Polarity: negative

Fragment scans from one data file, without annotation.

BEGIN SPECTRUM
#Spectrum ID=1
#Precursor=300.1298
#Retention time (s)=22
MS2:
72.0090 26
117.0194 32
118.0511 100
END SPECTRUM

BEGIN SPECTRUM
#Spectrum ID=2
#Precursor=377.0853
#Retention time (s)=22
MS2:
341.1091 5
377.0853 100
END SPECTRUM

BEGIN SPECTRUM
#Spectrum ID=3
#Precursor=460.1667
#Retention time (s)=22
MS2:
118.0509 100
119.0541 4
217.0482 5
END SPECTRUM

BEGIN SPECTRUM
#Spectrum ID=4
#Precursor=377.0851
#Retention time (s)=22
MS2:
341.1083 5
377.0851 100
END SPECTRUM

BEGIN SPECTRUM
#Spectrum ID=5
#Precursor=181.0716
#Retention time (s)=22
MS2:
136.9837 100
181.0721 35
END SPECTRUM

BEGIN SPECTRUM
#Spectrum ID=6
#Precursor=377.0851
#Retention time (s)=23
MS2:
118.0509 100
119.0541 4
181.0717 7
END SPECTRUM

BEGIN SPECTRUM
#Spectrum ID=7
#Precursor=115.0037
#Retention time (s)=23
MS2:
71.0136 100
115.0038 11
END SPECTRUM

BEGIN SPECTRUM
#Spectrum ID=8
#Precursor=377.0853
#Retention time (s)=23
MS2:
341.1071 14
377.0843 100
END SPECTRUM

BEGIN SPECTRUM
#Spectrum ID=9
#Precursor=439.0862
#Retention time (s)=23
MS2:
78.9589 48
96.9604 14
96.9697 100
END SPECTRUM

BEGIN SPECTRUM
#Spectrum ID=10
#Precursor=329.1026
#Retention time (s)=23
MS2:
102.0197 16
146.0459 100
END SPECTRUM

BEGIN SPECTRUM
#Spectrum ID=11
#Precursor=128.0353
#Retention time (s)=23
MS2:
82.0299 5
128.0355 100
END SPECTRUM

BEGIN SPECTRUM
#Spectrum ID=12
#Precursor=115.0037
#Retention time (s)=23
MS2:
71.0137 100
115.0039 12
END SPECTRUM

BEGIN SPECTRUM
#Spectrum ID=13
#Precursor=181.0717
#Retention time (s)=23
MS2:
136.9837 100
181.0720 59
END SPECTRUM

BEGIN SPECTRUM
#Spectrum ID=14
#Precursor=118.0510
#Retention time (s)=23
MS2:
118.0510 100
END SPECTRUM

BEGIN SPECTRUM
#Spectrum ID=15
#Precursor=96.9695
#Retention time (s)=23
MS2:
78.9589 100
96.9693 14
END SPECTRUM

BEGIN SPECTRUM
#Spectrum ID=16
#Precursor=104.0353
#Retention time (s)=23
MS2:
100.0405 5
104.0354 100
END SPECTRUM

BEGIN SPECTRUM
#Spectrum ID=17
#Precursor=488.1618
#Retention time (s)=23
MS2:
102.0198 33
146.0461 100
END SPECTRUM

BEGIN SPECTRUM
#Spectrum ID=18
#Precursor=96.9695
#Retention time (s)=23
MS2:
78.9590 100
END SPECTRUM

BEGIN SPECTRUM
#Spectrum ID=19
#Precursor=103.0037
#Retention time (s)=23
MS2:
59.0135 100
103.0038 7
END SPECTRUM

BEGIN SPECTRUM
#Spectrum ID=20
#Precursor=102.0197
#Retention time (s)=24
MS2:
98.0247 10
102.0197 100
END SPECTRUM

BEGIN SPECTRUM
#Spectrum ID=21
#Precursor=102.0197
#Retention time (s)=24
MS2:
74.0246 48
102.0197 100
END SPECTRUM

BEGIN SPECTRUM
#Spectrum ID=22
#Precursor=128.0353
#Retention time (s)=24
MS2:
82.0297 6
128.0352 100
END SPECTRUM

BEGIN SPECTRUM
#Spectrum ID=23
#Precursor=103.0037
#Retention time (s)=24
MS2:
59.0135 100
103.0037 5
END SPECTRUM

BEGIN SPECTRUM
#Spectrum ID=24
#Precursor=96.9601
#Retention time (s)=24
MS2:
78.9589 73
79.9572 4
96.9601 100
END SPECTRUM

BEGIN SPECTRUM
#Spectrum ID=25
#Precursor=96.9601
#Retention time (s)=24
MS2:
78.9589 30
96.9602 100
END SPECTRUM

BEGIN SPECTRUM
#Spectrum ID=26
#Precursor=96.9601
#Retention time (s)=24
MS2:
78.9589 23
96.9601 100
END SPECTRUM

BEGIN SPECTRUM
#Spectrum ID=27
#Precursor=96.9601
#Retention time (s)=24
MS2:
78.9589 87
79.9572 4
96.9602 100
END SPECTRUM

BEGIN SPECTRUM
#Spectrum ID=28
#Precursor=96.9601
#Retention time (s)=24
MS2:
78.9589 100
96.9601 86
END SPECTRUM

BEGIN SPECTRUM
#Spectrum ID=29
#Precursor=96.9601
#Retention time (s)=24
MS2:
78.9589 100
96.9601 91
END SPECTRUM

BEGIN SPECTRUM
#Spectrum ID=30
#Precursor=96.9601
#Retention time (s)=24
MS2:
78.9589 41
96.9601 100
END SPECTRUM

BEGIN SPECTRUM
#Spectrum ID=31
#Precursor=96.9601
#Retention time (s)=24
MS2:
78.9589 25
96.9601 100
END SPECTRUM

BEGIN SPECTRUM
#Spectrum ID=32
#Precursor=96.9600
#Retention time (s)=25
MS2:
78.9589 78
79.9572 4
96.9601 100
END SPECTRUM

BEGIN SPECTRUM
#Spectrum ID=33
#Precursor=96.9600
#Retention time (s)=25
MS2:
78.9589 61
79.9572 4
96.9601 100
END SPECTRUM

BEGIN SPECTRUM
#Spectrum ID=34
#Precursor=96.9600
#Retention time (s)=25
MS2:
78.9589 76
79.9572 4
96.9601 100
END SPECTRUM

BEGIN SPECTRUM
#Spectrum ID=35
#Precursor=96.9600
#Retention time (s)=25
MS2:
78.9589 20
96.9601 100
END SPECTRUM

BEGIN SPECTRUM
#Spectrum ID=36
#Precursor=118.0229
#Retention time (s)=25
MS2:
111.0201 100
112.0234 4
END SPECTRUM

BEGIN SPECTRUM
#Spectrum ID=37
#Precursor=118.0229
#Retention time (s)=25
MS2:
72.0089 77
74.0246 100
END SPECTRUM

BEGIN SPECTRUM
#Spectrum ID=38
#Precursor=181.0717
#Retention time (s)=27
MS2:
181.0717 100
END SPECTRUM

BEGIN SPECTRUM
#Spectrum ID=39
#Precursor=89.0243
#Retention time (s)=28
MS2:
72.0089 24
89.0244 100
END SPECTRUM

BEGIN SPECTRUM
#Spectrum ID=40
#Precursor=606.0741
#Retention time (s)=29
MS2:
606.0742 100
END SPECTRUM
